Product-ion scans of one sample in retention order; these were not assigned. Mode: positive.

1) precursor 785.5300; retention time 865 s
30-100%: 785.5262. 5-30%: 147.0098 199.1673 214.1295 280.2305 302.2090 545.3431 553.3513 559.3255 628.7198 641.1839 656.6563 660.2745 700.5342 702.9241 704.9930 739.1936 765.2585.

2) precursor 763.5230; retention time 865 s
30-100%: 106.9635 119.0886 149.9588 406.2341 421.2564 465.2332 475.2924 547.1491 547.4091 573.2177 575.5522 634.4446 637.7786 641.9217 681.3733 718.5013 723.4620 724.4577.

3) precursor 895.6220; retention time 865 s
30-100%: 895.6136. 5-30%: 233.1889 298.1415 298.2469 393.2191 628.9061 679.6290 681.2287 691.7981 786.9572 844.5745 879.7515 887.7888. 0-5%: 633.3109.

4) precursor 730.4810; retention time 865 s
30-100%: 83.0853 195.0669 248.1313 370.3748 380.7392 451.3859 476.7867 496.3278 505.8224 553.8506 556.4208 570.4644 573.5164 577.0988 671.6004 689.4407 702.4655 713.3900.

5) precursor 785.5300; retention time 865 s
30-100%: 785.5190. 5-30%: 185.1194 445.1913 566.4119 622.2533 672.6508 745.2061 767.5913 779.8015. 0-5%: 592.0361 650.3433 681.9226 704.9346.

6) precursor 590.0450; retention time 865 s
30-100%: 298.2829 308.6669 321.2291 366.6789 394.4157 417.7273 438.1086 510.2698 540.1273 550.4858 553.8454.

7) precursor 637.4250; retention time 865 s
30-100%: 129.0895 233.1733 256.2354 266.9926 344.7210 361.3727 389.2573 433.2874 438.7951 507.1220 510.2922 516.4460 556.4987 574.5674 578.3965 596.4641 598.4086 599.4955.

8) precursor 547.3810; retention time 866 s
30-100%: 305.1384. 5-30%: 109.0992 123.9268 193.0077 259.0834 305.1589 306.1349 311.3259 374.7863 462.4014 501.3095 506.4217 507.3901 519.5031.

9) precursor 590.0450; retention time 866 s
30-100%: 117.0913 151.0956 161.0628 195.1311 276.1937 321.2087 328.2040 336.2224 380.7511 411.7750 432.6762 433.8854 529.3539 544.4772 545.3478 550.2586 550.4266 551.3470.

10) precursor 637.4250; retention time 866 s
30-100%: 123.1172 172.1027 237.1883 244.1644 272.9548 420.2767 485.3036 485.5598 511.3484 547.3668 602.4717 621.4152. 5-30%: 324.9879 380.2469 567.8907.

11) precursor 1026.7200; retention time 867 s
30-100%: 1026.7161. 5-30%: 593.9102 606.2455 712.8658 713.6308 717.1549 738.0482 806.5568 848.2456 859.5307 873.5866 997.6808 998.6487.

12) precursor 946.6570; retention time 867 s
30-100%: 946.6437. 5-30%: 762.7341. 0-5%: 645.5752 650.5953 692.4452 693.4948 805.3585 901.6499 925.6007 944.6445.

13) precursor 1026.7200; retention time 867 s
30-100%: 907.6650 1026.7122. 5-30%: 336.2366 383.3574 554.3848 583.4313 655.0983 693.0994 699.9257 733.9523 789.8442 859.9760 882.5681 901.9809 942.7593 955.8680 987.0198 1011.0803.

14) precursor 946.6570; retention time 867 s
30-100%: 946.6512. 5-30%: 601.5156 720.1858 745.6830. 0-5%: 215.1499 295.0565 463.3710 567.5262 580.1762 602.3220 602.4942 703.2405 797.2429 855.4518.

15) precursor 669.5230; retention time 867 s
30-100%: 669.5277. 5-30%: 101.0999 137.0986 157.1265 172.1135 173.1196 256.1574 352.0320 380.2491 413.1864 454.3242 543.3270 544.2645 571.5237 580.3351 640.4216 642.7567. 0-5%: 378.1999.

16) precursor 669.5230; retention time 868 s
30-100%: 669.5239. 5-30%: 217.1621 231.1706 351.2360 638.4564. 0-5%: 285.2588 319.1523 321.0849 393.3419 396.3850 502.9753 554.3782 630.3741 634.5307 651.6297.

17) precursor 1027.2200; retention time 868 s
30-100%: 1027.2064. 5-30%: 351.1275 591.2448. 0-5%: 312.3220 597.5713 640.3340 656.6290 698.0808 707.4041 761.1271 777.8718 819.0605 968.7352 1010.3773.

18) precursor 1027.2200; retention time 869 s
30-100%: 1027.2092. 0-5%: 183.2083 584.7520 659.4531 687.7877 829.0043 891.2640 906.6646 1003.6780.

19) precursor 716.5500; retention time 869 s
30-100%: 163.1595 333.0073 405.3365 527.4077 552.5204 558.5069 617.5715 651.0853 657.5964 675.5213. 5-30%: 345.1367 380.1669 527.3655 678.5996.

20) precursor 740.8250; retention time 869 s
30-100%: 740.8254. 5-30%: 137.1310 186.1264 387.2310 451.4443 481.2970 658.9391 675.6790 684.4480 696.5646 712.4515 715.4792 721.1374.

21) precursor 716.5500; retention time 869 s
30-100%: 281.1121 287.1738 497.4103 527.3850 627.4015 716.5566. 5-30%: 221.1393 234.1135 299.1969 345.2762 366.1853 403.2373 451.3651 516.3591 573.4360 630.0967 676.5364.

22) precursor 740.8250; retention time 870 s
30-100%: 740.8275. 5-30%: 163.0744 582.4756. 0-5%: 214.1407 235.1623 299.9677 301.0866 399.2973 476.3008 504.3255 564.2622 566.4724 601.3964 612.4099 629.6379 648.4466 698.9835 712.4153.

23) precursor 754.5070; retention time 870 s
30-100%: 59.0465 401.2259 424.2403 504.8467 578.5388 627.4202 723.5048 726.1526 736.5641 754.5105. 5-30%: 125.0971 175.1409 553.8678 746.8539.

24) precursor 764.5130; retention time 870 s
30-100%: 407.2577 563.8622 764.5101. 5-30%: 268.1709 269.2551 290.0511 372.2251 469.2988 475.8068 490.8177 491.3061 556.2939 596.5314 622.9015 646.5794 677.4271 719.5754 742.5046.

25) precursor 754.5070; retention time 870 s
30-100%: 102.0687 115.0760 159.1440 167.0335 189.0499 192.0021 301.0803 367.3325 445.2776 475.2957 489.8324 549.5443 553.8678 562.3559 645.3943 686.4746 726.4738 754.5155.

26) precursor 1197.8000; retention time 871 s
30-100%: 1197.7861. 5-30%: 687.4507 998.0998 1010.6300.

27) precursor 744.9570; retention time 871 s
30-100%: 195.0087 233.0925 242.2855 289.2491 498.7318 516.9573 553.2888 562.3459 564.3802 577.3794 593.1846 629.0818 645.3654 691.0331 705.4970 708.5576. 5-30%: 627.4374 704.5324.

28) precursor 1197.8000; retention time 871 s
30-100%: 765.2640 883.3934. 5-30%: 391.2095 463.0583 713.8313 786.1757 869.7742 884.0738 1008.4704 1126.1387.

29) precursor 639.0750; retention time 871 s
30-100%: 87.0558 115.0764 261.1901 362.3110 369.2290 397.2671 427.0617 546.5066 553.3803 554.3622 598.4974 599.3110 611.3857 622.5756.

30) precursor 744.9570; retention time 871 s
30-100%: 143.1058 345.1864 408.2740 469.2722 489.7822 547.3569 560.0161 653.1707 681.5585 704.3998 731.8525. 5-30%: 513.4296.

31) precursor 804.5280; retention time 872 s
30-100%: 804.5326. 5-30%: 409.2028 473.4269 776.4185. 0-5%: 350.2284 707.8066.

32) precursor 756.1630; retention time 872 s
30-100%: 756.1649. 5-30%: 149.0206 273.1971 424.0834 435.3379 467.3787 478.4879 503.1053 578.2153 637.2532 659.4337 673.9242 675.9088 700.0570 711.1614 713.3472 729.3818 746.0347.

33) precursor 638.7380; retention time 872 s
30-100%: 87.0380 117.0978 185.1150 196.1349 205.0170 293.2143 470.0476 483.3493 599.3522 627.7415.

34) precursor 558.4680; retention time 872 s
30-100%: 177.1185 206.8737 231.1068 444.4684 459.2615 461.9376 463.3989 516.4442 518.0441.

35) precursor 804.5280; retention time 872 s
30-100%: 804.5342. 5-30%: 151.0791 201.1829 232.0705 380.1312 439.2929 443.2439 452.3005 522.4427 536.4968 553.1155 620.7245 648.9175 741.6369.

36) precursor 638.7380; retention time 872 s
30-100%: 100.1109 123.1201 230.1521 249.1538 326.2442 354.1037 378.1999 384.1799 400.1633 441.2979 509.8287 510.3235 543.8428 559.5189 598.4207 620.5197.

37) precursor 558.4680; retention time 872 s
30-100%: 89.0680 93.0683 229.1717 269.9552 279.0888 403.2604 435.3979 484.3058 539.5187.

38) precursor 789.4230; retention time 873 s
30-100%: 177.1076 227.0522 320.0653 332.2408 364.2523 366.9621 384.0276 384.7563 443.2711 455.9229 604.9950 650.3448 700.4868 707.9936 728.6658 748.4638 767.3495 774.5118.

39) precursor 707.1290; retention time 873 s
30-100%: 242.1722 326.9963 353.1310 431.9548 461.5597 476.4828 489.0541 495.2610 496.3096 534.3885 537.3105 559.5110 607.4077 615.4118 621.4207 656.1179 663.4420 663.4759.

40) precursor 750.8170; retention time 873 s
30-100%: 97.1014 139.0710 224.1983 305.9967 330.2564 648.1064 691.5513 706.4998 722.4946 723.7763 730.6782. 5-30%: 97.0671 115.0764 243.2299 307.2685 356.0665 466.2926 646.5623.

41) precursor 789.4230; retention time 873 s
30-100%: 115.0724 345.1761 352.1800 395.3015 396.2016 533.3912 592.4287 595.5157 637.9684 659.0661 695.4591 703.2097 705.5211 728.5028 740.8209.

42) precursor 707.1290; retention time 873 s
30-100%: 663.4474 707.1371. 5-30%: 124.1177 244.1565 291.2172 334.2094 366.9752 369.3751 441.2971 449.2169 537.2853 581.9169 607.3942 616.3997 662.4198 664.4639 678.4295 685.6341.

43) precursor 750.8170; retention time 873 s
30-100%: 74.0944 356.7395 409.2726 426.3103 447.4091 583.2282 606.4269 607.4564 650.4367 658.1657 662.9681 667.1693 703.5768 706.4905 733.4431 733.7159 739.4938.

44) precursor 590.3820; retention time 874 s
30-100%: 81.0689 152.1464 181.1643 265.1028 279.2585 305.1385 309.1247 323.1536 343.1769 370.0386 411.3136 515.2183 541.1954 544.4893 549.3252 554.5261.

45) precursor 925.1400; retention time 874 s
30-100%: 925.1380. 5-30%: 215.1565 382.2628 552.4435 622.7500 847.7781 892.1305 914.1188. 0-5%: 371.0811 598.8250 709.4719 787.2681 865.8117 884.1395.

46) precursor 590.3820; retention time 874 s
30-100%: 186.1204 269.1064 279.1914 505.3632 543.3736.

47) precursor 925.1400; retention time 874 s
30-100%: 925.1266. 5-30%: 409.2585 434.9919 476.1937 502.8821 540.3170 652.0231 781.1829 855.8823 862.0483 918.4644.

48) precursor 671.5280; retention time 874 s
30-100%: 133.0879 368.2336 583.4090 647.9569 654.6731. 5-30%: 100.1162 253.1464 316.9763 371.2309 399.2754 403.2663 453.8021 481.3958 609.4590 630.3910 631.4550 655.5798 669.9729.

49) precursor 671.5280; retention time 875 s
30-100%: 59.0512 100.1165 133.0882 281.1783 333.1927 359.2276 410.2690 461.3009 461.3323 504.3150 526.3555 529.4839 546.3678 565.4229 571.5187 611.3170 627.3528 649.9252.

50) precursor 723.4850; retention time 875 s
30-100%: 212.1564 255.2243 255.2333 283.2628 284.2609 284.2791 291.2289 343.2832 407.2489 547.3606 567.3208 621.4337 623.3936 624.4025 670.4715 682.3347 687.5270 702.1396.

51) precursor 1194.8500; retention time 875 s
30-100%: 351.2131 355.1235 563.2350 785.3626 805.1672 841.4251 842.4194 858.1616 897.4951 953.3229 954.5485 975.0076 1066.6298 1121.7618 1151.1382 1192.0157.

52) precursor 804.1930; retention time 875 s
30-100%: 90.9119 218.0402 263.1922 267.0165 412.2054 414.1594 538.9575 583.4075 611.7823 671.6108 730.5364 742.9938 745.2832 748.9538 769.5533 794.5486.

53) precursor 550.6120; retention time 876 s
30-100%: 550.6157. 5-30%: 99.0370 172.0534 196.0383 219.1150 408.0736 439.2203 445.9145 485.3440 495.3666 504.5180 509.5305.

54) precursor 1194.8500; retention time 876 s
30-100%: 669.4265 676.3708 729.3182 775.5330 776.1979 829.5721 841.4474 897.4971 953.5891 1154.9294. 5-30%: 602.5043 711.1979 729.2951 732.4089 842.4089 897.4695 899.5944 972.7017.

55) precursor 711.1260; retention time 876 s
30-100%: 711.1358. 5-30%: 224.1452 253.0812 373.2395 401.2391 427.3024 445.2707 474.3200 487.2436 518.4952 556.4112 628.9518 638.3470 644.9053 649.1243 706.7242.

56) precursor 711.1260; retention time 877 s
30-100%: 711.1255. 5-30%: 269.0732 328.0760 389.1404 407.2939 425.2655 426.1511 505.3479 544.3080 561.3596 566.6623 574.4083 628.4340 640.4429 676.5260 692.1152 692.7841.

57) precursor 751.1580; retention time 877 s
30-100%: 747.4197 751.1525. 5-30%: 57.0327 219.1503 221.1854 320.3049 347.1682 349.2598 561.9417 605.8940 644.6955 645.2038 670.5851 677.2324 709.1495 714.5412 715.5851 738.5012.

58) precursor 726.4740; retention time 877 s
30-100%: 262.1715 262.1815 276.2100 374.2939 374.3062 685.4472 726.4671. 5-30%: 117.0966 140.0719 263.1891 276.1971 283.2411 556.8491 646.4615 666.0942 680.0872 686.4661 712.0004.

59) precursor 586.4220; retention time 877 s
30-100%: 474.3217 530.3726. 5-30%: 107.0470 108.0869 221.1225 284.9383 295.1771 350.9793 361.8412 404.1838 475.3116 475.3334 501.3496 530.3391 531.3633 531.3904 546.3564 586.4252.

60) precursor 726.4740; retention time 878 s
30-100%: 726.4836. 5-30%: 179.0724 262.1720 262.1902 276.2031 374.3031 480.7885 575.4704 685.4272 685.4676. 0-5%: 171.9811 301.1015 374.3220 376.3135 397.3923 451.3659 609.7477 638.6182.

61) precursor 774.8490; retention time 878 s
30-100%: 774.8542. 5-30%: 525.4209 543.3239 577.4426 658.1049 668.1120 689.5186. 0-5%: 387.8513 460.6855 523.2176 524.4740 766.0008.

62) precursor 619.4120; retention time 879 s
30-100%: 100.1123 382.2794. 5-30%: 194.1220 196.0609 199.0378 211.1147 233.1721 246.0385 291.2137 364.2819 380.2452 405.1280 422.1488 499.4379 553.2922 575.0391.

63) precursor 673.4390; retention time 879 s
30-100%: 673.4398. 5-30%: 155.1246 311.2975 378.2306 419.1207 473.5597 511.1666 545.3689 551.3604 632.3506 633.5439.

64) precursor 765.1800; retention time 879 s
30-100%: 763.1434 765.1805. 5-30%: 203.0624 235.1289 294.9991 301.2232 351.8153 387.1082 598.3495 679.4710 696.0420 701.6696 702.4374 702.6511 719.4697 719.5111 720.4920 748.4895.

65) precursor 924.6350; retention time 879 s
30-100%: 924.6359. 5-30%: 385.8011 511.2188 726.1415 750.8292 786.0992 793.5252 812.0660 825.6266 858.7893 864.7148 883.6367.

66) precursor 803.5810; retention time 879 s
30-100%: 731.5397 803.5913. 5-30%: 100.1125 101.0939 176.1593 206.1441 215.1659 264.1828 411.2306 505.3578 520.2582 553.3912 560.4951 586.2805 605.3802 739.4866 740.7315 758.4898.

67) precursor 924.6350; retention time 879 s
30-100%: 924.6367. 5-30%: 314.2464 535.3205 576.3754 657.2009 691.9156 737.5026 813.7719 841.3878 844.9247 896.1298 903.2180.

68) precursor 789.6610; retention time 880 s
30-100%: 129.1051 521.1783 534.4119 558.3419 577.4146 615.0349 624.0847 668.6172 707.2959 717.9174 724.9656 728.2330 757.0394 761.8333.

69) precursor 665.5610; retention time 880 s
30-100%: 665.5688. 5-30%: 74.0977 261.0848 282.2818 338.3582 382.3774 609.4115 636.9153 644.0978 648.5204. 0-5%: 229.1200 259.1604 409.7659 443.2124 497.2557 609.3824 625.3413.

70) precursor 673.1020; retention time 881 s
30-100%: 59.0496 349.1858 613.5486 661.4390 673.0922. 5-30%: 100.1047 195.1739 214.1395 235.0906 292.2762 297.2654 308.8692 318.0481 354.1987 379.2188 433.3227 505.3271 628.0245.

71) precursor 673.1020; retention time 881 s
30-100%: 218.1973 359.6792 366.9465 419.0166 433.9176 671.4594.

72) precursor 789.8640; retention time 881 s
30-100%: 789.8532. 5-30%: 91.0507 115.0792 219.1681 233.1742 706.3392 727.5632. 0-5%: 117.0872 477.4576 494.9571 503.3302 591.3525 708.9623 711.4799 720.0091 721.3488 748.9740.

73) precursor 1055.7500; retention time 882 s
30-100%: 275.2668 789.8378 891.6086 1002.8204 1052.6282.

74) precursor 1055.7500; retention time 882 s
30-100%: 224.0835 290.1778 357.0655 509.0717 638.4254 643.4983 643.6734 853.2228 932.9249 1000.3461.

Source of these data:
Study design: Root exudates of about 19 cover crop species were profiled by untapped LC-MS/MS in data-dependent acquisition mode. Each species has about three replicates, alongside pooled QC and blank samples. The design supports comparing exudate profiles between species.
Preparation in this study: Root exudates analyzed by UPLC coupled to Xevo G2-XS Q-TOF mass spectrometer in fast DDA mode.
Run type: pooled QC
Study: CoverCrop RootExudates LCMS/MS DDA
